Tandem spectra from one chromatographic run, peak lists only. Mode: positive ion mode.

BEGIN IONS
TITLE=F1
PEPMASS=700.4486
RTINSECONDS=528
698.412 3
697.917 6
697.411 9
331.171 3
312.294 25
311.290 100
287.145 3
177.110 6
133.084 14
89.059 5
END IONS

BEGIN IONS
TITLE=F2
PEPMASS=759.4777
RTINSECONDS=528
759.478 100
312.294 1
311.290 2
284.262 1
283.260 1
184.071 1
END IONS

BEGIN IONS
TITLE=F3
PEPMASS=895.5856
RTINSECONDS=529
895.586 100
891.633 1
285.265 1
284.263 3
283.260 4
END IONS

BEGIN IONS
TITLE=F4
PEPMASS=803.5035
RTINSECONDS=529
803.504 100
785.558 1
312.295 2
311.291 8
284.264 5
283.260 25
184.071 4
177.110 1
133.084 2
89.060 1
END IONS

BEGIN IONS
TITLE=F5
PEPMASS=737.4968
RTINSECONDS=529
599.497 6
313.270 2
312.294 4
311.291 12
285.265 2
284.263 19
283.260 100
184.071 2
133.084 3
111.044 2
END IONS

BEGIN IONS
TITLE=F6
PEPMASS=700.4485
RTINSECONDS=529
698.413 3
697.914 7
697.410 8
331.169 2
313.296 2
312.294 25
311.291 100
177.111 5
133.085 12
89.059 6
END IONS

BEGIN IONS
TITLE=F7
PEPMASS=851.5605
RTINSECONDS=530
851.561 100
284.263 2
283.260 3
END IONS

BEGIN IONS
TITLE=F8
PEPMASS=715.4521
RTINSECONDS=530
715.452 100
312.295 2
311.292 6
306.275 1
284.264 1
283.260 1
184.070 1
END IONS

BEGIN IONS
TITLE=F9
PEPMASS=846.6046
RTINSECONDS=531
846.605 8
456.333 3
455.329 8
411.303 3
327.287 2
284.263 20
283.260 100
177.110 4
133.085 9
89.060 3
END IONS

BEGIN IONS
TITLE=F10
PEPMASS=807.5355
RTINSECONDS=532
807.536 100
804.510 1
284.263 2
283.261 2
END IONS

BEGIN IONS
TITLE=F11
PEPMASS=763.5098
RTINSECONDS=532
763.510 100
284.264 1
283.260 1
END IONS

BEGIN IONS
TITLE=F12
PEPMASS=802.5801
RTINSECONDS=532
802.579 5
785.558 2
327.284 1
285.268 2
284.264 20
283.260 100
184.071 4
177.110 4
133.085 8
89.060 3
END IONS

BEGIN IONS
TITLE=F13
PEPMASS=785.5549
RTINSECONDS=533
782.489 3
327.286 2
311.290 5
285.267 3
284.263 24
283.260 100
184.071 21
177.110 3
133.085 7
89.060 5
END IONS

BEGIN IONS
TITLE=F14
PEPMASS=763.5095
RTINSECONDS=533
763.509 100
761.490 1
760.482 2
311.290 1
285.266 1
284.264 1
283.260 1
END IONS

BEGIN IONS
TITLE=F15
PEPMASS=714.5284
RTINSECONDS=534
714.527 4
698.505 1
697.502 3
327.286 1
285.266 2
284.264 20
283.260 100
177.110 3
133.085 6
89.060 2
END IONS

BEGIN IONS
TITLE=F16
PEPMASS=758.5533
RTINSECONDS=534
758.557 5
311.290 4
285.267 2
284.264 23
283.260 100
185.075 2
184.071 24
177.110 3
133.084 7
89.060 3
END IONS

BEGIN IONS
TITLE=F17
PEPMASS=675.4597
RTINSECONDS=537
675.460 100
673.440 10
672.432 15
671.425 1
311.291 2
309.276 1
284.263 1
283.260 1
END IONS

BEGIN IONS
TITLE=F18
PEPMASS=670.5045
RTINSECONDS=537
667.448 5
667.403 5
312.298 6
311.291 18
309.275 5
284.263 25
283.262 100
258.278 6
184.070 21
133.085 8
END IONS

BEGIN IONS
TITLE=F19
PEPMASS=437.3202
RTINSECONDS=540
437.319 100
435.301 1
285.268 1
284.264 6
283.264 2
END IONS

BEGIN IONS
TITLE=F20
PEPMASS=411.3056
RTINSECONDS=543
411.308 23
409.289 100
191.106 28
175.107 5
173.093 12
END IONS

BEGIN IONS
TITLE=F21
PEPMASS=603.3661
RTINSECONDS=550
603.366 100
601.421 7
601.356 1
435.216 1
312.294 3
311.291 17
221.151 2
203.144 1
165.088 1
133.084 1
END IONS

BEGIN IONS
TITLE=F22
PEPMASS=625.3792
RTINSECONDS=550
625.378 10
623.026 26
622.024 100
558.014 5
540.001 11
477.985 4
475.988 3
455.983 2
393.969 3
311.291 5
END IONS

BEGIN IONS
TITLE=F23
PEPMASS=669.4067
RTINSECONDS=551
669.406 100
479.247 1
312.294 7
311.292 31
310.309 6
293.284 1
275.269 1
184.072 4
133.087 2
99.044 1
END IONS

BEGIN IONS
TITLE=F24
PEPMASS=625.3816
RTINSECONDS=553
625.379 100
623.026 8
622.023 32
558.013 1
540.001 3
477.984 1
475.994 1
393.967 1
312.295 4
311.291 16
END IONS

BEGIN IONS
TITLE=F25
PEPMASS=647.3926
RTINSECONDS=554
647.391 100
645.450 10
631.487 2
435.222 1
337.268 2
312.296 9
311.293 43
184.071 22
133.086 2
89.061 2
END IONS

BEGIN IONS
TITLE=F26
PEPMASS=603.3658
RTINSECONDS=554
603.365 100
312.294 3
311.291 13
END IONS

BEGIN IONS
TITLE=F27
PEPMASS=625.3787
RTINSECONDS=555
625.380 34
623.025 28
622.023 100
558.009 4
541.001 3
540.000 11
477.986 5
393.966 3
312.295 4
311.291 16
END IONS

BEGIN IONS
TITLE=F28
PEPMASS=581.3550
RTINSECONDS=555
581.353 100
312.296 3
311.291 13
END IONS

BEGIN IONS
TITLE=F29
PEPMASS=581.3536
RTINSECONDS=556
581.353 100
313.299 1
312.295 3
311.291 15
133.085 1
END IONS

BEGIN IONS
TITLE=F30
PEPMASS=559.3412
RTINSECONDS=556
559.340 100
313.298 1
312.295 6
311.291 23
133.085 1
99.043 1
89.060 1
END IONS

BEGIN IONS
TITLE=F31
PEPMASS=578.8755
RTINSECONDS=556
463.242 2
347.168 2
313.295 3
312.295 20
311.292 100
155.071 2
133.086 5
99.042 2
95.085 2
89.059 3
END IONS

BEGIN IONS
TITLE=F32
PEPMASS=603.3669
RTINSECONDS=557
603.365 35
601.424 33
377.213 3
312.296 21
311.292 100
286.305 3
177.110 4
166.088 4
144.074 5
133.084 9
END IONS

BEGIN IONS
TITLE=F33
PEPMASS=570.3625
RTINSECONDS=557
567.392 2
391.189 3
313.298 3
312.295 21
311.291 100
297.280 3
257.263 9
256.260 44
239.235 9
133.085 4
END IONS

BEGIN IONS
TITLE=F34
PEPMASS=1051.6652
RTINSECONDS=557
1051.666 100
1048.718 1
1047.712 1
313.298 1
312.295 3
311.292 4
END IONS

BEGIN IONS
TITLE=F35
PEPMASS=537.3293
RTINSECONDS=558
537.327 100
534.319 1
391.191 1
313.299 1
312.295 7
311.292 27
133.084 1
89.059 1
87.044 1
END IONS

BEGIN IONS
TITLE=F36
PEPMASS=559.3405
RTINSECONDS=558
559.340 100
557.395 5
313.270 1
312.296 14
311.292 57
177.111 1
133.085 3
109.101 1
102.068 1
89.060 4
END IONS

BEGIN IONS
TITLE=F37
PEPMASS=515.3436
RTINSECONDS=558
513.366 5
512.810 2
512.357 5
512.303 3
313.297 4
312.295 20
311.292 100
133.083 5
89.060 3
87.044 2
END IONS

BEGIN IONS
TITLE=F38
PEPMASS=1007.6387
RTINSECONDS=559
1007.639 100
1004.691 1
1003.685 1
313.297 1
312.295 2
311.291 4
END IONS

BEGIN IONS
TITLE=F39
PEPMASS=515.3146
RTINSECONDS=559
515.314 100
513.367 2
512.808 1
512.358 3
512.308 2
313.297 1
312.295 8
311.291 30
133.083 1
89.059 1
END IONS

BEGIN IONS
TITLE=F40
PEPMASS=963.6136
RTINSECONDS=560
963.613 100
312.295 2
311.291 3
END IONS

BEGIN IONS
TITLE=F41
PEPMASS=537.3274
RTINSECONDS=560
537.326 23
421.242 1
313.294 1
312.294 20
311.291 100
177.112 3
166.089 1
133.085 5
109.100 2
89.059 3
END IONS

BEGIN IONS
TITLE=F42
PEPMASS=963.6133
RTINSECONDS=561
963.613 100
312.295 2
311.291 3
END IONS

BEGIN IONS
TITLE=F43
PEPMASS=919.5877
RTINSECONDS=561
919.588 100
312.295 2
311.291 2
END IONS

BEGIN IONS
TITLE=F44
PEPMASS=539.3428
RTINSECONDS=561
539.342 100
537.831 1
537.325 2
313.301 1
312.295 5
311.292 19
133.085 1
89.059 1
END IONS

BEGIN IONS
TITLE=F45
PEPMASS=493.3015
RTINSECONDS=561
493.302 18
491.303 1
313.298 3
312.294 22
311.291 100
184.074 2
177.109 2
135.115 1
133.084 7
89.059 7
END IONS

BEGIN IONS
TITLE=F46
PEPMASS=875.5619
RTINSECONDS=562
875.562 100
312.294 1
311.292 2
END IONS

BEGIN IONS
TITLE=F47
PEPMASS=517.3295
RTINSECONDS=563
517.329 100
515.321 2
514.318 1
401.221 1
312.294 6
311.290 21
184.073 1
133.085 1
109.100 1
95.085 1
END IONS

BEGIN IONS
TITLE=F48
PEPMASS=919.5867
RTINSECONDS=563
919.587 100
901.632 1
443.365 1
355.319 1
313.297 1
312.295 6
311.291 25
177.109 1
133.085 2
89.059 1
END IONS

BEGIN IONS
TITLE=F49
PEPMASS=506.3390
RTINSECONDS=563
503.275 3
333.190 3
313.297 3
312.294 22
311.292 100
133.085 5
89.058 2
END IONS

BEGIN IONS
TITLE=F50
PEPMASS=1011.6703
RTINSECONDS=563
1011.670 100
1009.647 5
1008.642 14
1007.638 12
496.356 1
313.299 1
312.296 5
311.292 6
177.112 1
133.086 1
END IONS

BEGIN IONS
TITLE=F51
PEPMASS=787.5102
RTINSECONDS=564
787.510 100
312.295 1
311.291 1
184.071 5
END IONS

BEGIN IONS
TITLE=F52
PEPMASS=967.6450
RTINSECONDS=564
967.644 100
965.620 2
964.619 6
963.611 5
313.296 1
312.295 4
311.292 5
133.084 1
END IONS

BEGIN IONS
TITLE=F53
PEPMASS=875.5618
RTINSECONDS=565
875.561 12
857.612 4
443.368 2
355.316 2
313.298 3
312.295 20
311.291 100
177.111 5
133.084 9
89.060 3
END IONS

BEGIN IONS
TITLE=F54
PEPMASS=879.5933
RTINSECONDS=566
879.593 100
313.298 1
312.295 2
311.291 3
END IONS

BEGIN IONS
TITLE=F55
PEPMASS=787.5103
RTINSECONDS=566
787.510 100
785.580 1
784.578 1
312.295 2
311.292 5
185.072 1
184.071 22
END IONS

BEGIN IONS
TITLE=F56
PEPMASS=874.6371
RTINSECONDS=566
874.637 12
858.615 2
857.611 3
355.317 2
313.298 2
312.295 21
311.292 100
177.110 5
133.084 10
89.059 3
END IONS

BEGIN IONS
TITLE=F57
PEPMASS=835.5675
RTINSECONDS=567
835.568 100
312.295 2
311.291 2
END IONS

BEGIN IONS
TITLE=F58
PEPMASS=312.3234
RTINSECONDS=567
312.323 100
310.307 1
242.281 1
88.076 11
END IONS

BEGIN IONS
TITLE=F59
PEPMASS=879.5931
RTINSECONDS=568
879.593 100
877.569 11
876.565 34
875.563 19
313.296 1
312.295 4
311.290 4
184.071 2
133.087 1
END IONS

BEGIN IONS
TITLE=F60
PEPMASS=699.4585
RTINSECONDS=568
699.459 100
185.074 2
184.072 81
124.997 2
END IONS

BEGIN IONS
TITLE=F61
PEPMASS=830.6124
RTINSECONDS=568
830.611 8
813.586 2
355.317 2
313.298 3
312.295 22
311.291 100
184.071 1
177.110 4
133.084 8
89.059 3
END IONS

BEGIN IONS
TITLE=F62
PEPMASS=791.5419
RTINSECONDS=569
791.542 100
312.295 1
311.292 1
184.071 1
END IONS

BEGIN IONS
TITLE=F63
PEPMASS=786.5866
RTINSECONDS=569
786.586 6
769.562 2
355.318 1
313.299 3
312.295 21
311.292 100
184.072 9
177.111 3
133.084 7
89.060 2
END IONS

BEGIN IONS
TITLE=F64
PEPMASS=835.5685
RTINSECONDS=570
835.568 91
833.542 35
832.539 100
831.536 46
575.501 1
312.295 3
311.291 6
184.071 12
END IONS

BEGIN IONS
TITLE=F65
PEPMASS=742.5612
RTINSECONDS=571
742.561 4
725.535 2
599.497 2
313.298 3
312.295 22
311.291 100
306.276 2
177.110 3
133.085 7
89.060 2
END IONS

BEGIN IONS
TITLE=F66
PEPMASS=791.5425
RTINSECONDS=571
791.541 57
789.517 33
788.605 4
788.514 100
787.511 36
337.270 3
335.254 3
311.291 3
185.074 4
184.071 69
END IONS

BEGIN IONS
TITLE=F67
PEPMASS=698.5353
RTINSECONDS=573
698.530 2
682.515 1
681.512 1
313.297 3
312.295 24
311.292 100
184.072 64
177.108 2
133.084 4
124.999 2
END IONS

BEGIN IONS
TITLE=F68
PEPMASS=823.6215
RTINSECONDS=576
805.553 2
804.549 4
425.312 4
424.309 26
423.305 100
185.075 2
184.072 32
END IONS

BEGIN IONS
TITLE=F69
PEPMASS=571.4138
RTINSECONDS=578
571.415 100
569.465 6
569.390 11
568.884 7
568.382 9
311.294 4
END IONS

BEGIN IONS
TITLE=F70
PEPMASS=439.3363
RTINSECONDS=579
439.336 100
242.283 2
214.250 2
184.067 1
165.092 2
149.132 1
END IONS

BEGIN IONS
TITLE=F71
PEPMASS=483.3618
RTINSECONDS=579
483.366 100
481.549 15
481.510 9
481.362 61
480.545 18
480.511 22
480.373 13
464.490 5
END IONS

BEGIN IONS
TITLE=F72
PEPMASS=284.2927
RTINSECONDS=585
284.293 100
266.275 5
END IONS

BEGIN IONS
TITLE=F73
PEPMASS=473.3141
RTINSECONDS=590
473.316 3
418.256 7
417.252 20
363.197 3
362.194 28
361.190 100
306.131 11
305.128 54
250.069 3
249.065 20
END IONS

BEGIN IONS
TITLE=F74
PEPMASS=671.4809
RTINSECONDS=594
671.481 51
669.465 4
391.244 2
335.216 4
311.255 1
185.076 3
184.072 100
124.998 2
86.097 1
END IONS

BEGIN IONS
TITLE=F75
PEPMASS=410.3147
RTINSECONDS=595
206.128 6
205.122 9
203.105 13
191.105 25
189.089 20
152.078 11
151.074 100
150.066 13
121.101 7
81.069 6
END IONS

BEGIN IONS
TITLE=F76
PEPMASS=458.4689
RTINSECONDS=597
458.469 100
368.415 4
367.411 22
366.406 78
366.320 1
213.238 8
212.235 43
198.221 1
91.055 7
END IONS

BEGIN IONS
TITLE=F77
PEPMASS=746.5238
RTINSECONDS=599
746.513 8
744.549 8
603.525 10
602.520 33
601.514 8
447.292 9
387.288 17
361.272 18
184.073 100
117.091 9
END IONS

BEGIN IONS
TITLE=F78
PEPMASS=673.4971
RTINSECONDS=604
673.497 100
671.481 10
394.260 1
393.259 3
338.236 2
337.233 8
335.214 1
185.075 2
184.072 43
124.999 1
END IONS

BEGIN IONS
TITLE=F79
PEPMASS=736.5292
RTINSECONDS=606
736.528 100
734.531 3
733.534 10
732.524 3
596.477 3
595.468 5
341.264 2
337.272 3
306.275 2
184.072 5
END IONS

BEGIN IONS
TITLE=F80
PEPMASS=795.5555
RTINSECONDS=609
780.551 12
616.498 6
615.494 15
354.270 4
353.267 20
338.275 7
337.272 40
279.230 8
261.218 5
184.072 100
END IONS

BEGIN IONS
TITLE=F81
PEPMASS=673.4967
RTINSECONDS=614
673.498 100
671.482 7
670.470 1
392.247 1
391.244 3
339.287 1
336.221 2
335.218 8
185.076 1
184.072 20
END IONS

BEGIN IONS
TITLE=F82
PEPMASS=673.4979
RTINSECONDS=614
673.498 100
671.483 5
670.471 1
392.246 1
391.244 4
339.289 2
336.222 2
335.217 9
185.076 1
184.072 17
END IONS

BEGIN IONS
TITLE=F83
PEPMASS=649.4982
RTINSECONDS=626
649.497 100
647.479 33
646.468 5
393.263 3
391.244 3
353.267 3
339.287 8
337.233 5
279.231 3
184.073 3
END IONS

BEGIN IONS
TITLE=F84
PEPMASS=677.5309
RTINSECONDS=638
677.528 100
675.512 62
674.500 38
673.494 3
395.278 4
392.242 3
339.250 7
335.217 4
185.077 4
184.072 55
END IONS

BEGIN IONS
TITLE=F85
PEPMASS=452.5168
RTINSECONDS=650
452.518 100
313.376 2
312.357 4
310.344 2
205.050 1
190.089 1
188.035 1
187.036 11
186.038 1
184.204 2
END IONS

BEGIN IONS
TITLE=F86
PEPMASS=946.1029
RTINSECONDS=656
946.101 100
943.620 1
858.544 1
858.048 2
525.285 1
311.291 2
284.263 2
283.260 9
256.233 1
255.231 9
END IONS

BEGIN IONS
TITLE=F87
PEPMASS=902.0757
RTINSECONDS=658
902.075 100
795.539 2
737.500 2
679.458 2
621.415 2
563.375 2
447.288 2
284.264 2
283.263 8
255.230 9
END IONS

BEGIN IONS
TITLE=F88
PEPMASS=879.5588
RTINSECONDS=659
879.561 100
575.500 1
311.292 1
284.264 1
283.262 10
256.234 2
255.231 8
175.131 2
117.090 2
108.085 1
END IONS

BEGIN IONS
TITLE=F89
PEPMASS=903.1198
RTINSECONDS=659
903.119 100
901.574 63
737.502 2
679.461 2
621.413 2
563.374 2
505.332 2
447.293 1
283.263 3
255.230 3
END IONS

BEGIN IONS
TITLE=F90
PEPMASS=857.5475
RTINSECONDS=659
857.548 100
855.590 1
854.575 1
311.294 1
284.266 2
283.263 8
256.238 1
255.231 8
184.076 1
133.085 1
END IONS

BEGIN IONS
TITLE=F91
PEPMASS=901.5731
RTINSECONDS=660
901.573 100
853.583 2
737.499 3
679.455 3
621.409 4
563.376 5
505.328 2
283.262 8
255.230 8
175.132 2
END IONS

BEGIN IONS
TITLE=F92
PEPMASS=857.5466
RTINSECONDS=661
857.547 100
393.205 1
311.291 1
284.266 2
283.263 7
256.234 1
255.231 7
227.199 1
133.083 1
89.060 1
END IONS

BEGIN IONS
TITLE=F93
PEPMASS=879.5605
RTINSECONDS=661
879.560 100
575.501 2
284.263 1
283.262 8
256.236 1
255.230 8
233.172 1
175.131 2
117.091 2
108.085 2
END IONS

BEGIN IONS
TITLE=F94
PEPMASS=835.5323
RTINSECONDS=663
835.535 100
833.584 1
833.500 1
311.293 1
284.262 2
283.262 7
255.230 8
185.075 1
184.072 16
95.087 1
END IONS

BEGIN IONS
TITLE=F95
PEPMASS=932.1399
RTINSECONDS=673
932.141 100
930.603 10
853.577 1
795.541 2
621.417 2
563.377 2
447.294 2
284.264 1
283.263 5
117.090 1
END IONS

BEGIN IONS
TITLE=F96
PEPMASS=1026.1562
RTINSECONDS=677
1026.156 100
1024.638 2
1024.142 2
1023.658 3
1023.176 2
284.266 4
283.262 19
239.236 1
177.111 1
133.086 1
END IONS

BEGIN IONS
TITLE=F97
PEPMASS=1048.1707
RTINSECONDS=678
1048.168 100
1046.656 2
1046.154 2
1045.693 2
1045.188 2
851.559 1
525.286 1
284.265 5
283.261 24
133.085 1
END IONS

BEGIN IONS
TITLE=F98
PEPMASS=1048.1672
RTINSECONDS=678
1048.168 100
1046.666 1
1046.188 2
1045.684 3
1045.186 2
525.289 1
284.265 3
283.262 21
133.085 2
89.061 1
END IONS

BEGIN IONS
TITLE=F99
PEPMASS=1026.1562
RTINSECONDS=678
1026.155 100
1024.648 1
1024.155 2
1023.669 2
1023.180 1
763.518 1
284.265 3
283.262 18
177.111 1
133.085 1
END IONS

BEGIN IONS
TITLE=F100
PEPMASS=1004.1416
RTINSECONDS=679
1004.142 100
1002.635 1
1002.140 2
1001.646 2
1001.160 1
284.265 3
283.262 19
177.111 1
133.086 2
89.060 1
END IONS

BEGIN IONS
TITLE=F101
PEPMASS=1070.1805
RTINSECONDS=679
1070.182 100
1068.199 1
1067.710 2
1067.200 1
983.134 1
982.631 1
982.126 1
284.267 4
283.262 20
133.086 2
END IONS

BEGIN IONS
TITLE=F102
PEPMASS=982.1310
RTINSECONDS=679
982.129 100
980.622 1
980.118 2
979.626 2
979.146 1
284.265 4
283.262 16
177.110 1
133.083 1
END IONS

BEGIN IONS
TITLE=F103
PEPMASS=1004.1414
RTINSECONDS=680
1004.142 100
1002.137 1
1001.664 1
1001.157 1
437.232 1
284.265 3
283.262 17
133.086 1
END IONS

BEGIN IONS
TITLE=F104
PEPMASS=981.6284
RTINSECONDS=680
981.627 100
980.117 1
979.640 1
979.149 1
285.269 1
284.266 3
283.262 16
133.086 1
89.060 1
END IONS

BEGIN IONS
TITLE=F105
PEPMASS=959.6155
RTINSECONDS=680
959.615 100
958.098 2
957.618 1
957.138 1
437.231 1
284.265 4
283.261 19
239.236 1
177.113 1
133.085 2
END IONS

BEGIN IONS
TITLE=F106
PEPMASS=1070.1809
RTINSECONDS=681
1070.180 100
1068.183 2
1067.689 2
1067.204 1
982.625 2
982.119 2
284.262 3
283.263 17
177.110 1
133.086 2
END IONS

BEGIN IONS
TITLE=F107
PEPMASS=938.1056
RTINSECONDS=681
938.103 100
936.590 1
936.090 2
935.594 1
935.439 1
284.265 4
283.261 18
133.085 1
89.059 1
END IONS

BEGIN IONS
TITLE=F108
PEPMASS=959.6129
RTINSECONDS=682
959.613 100
958.094 1
957.624 2
957.134 1
631.438 1
481.256 1
284.266 3
283.260 16
177.112 1
133.085 1
END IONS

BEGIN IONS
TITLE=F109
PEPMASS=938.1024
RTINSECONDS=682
938.103 100
936.597 1
936.103 1
935.602 1
935.120 1
284.265 3
283.262 15
133.085 1
89.060 1
END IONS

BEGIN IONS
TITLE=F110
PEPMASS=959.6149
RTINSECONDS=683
959.615 100
958.107 1
957.631 1
957.136 1
284.264 4
283.262 19
177.112 1
133.085 1
END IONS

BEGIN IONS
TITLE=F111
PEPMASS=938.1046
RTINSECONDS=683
938.103 100
936.594 1
936.103 1
935.613 1
935.118 1
284.265 4
283.261 17
177.110 1
133.084 1
89.061 1
END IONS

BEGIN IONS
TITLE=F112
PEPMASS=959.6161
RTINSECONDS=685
959.615 100
957.640 1
957.130 1
285.268 1
284.265 4
283.262 18
133.084 1
END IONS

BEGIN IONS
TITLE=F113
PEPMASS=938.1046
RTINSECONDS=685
938.103 100
936.121 1
935.625 1
284.265 4
283.262 15
239.236 1
133.085 1
END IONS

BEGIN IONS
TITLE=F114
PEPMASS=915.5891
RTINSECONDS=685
915.590 100
913.607 1
913.107 1
284.265 4
283.262 17
239.236 1
133.086 1
END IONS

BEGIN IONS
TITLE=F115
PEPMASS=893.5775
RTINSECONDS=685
893.577 100
892.064 1
891.581 1
284.266 3
283.262 15
239.234 1
133.086 1
END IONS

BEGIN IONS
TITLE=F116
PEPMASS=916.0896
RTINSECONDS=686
916.089 100
913.606 1
284.264 2
283.261 12
133.085 1
END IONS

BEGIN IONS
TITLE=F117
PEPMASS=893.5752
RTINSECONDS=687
893.575 100
891.596 1
284.265 3
283.261 13
133.085 1
END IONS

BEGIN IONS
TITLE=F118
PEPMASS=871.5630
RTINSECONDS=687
871.561 100
870.058 1
869.571 1
284.264 3
283.261 12
END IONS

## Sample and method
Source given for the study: food metagenome
MS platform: maXis
Study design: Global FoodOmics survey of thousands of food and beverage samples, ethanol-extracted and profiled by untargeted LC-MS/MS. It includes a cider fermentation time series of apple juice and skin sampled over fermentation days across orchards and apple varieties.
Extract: ethanol-water
Method: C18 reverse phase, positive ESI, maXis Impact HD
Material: food
Dataset: GFOP - Food - Plate1-26;28
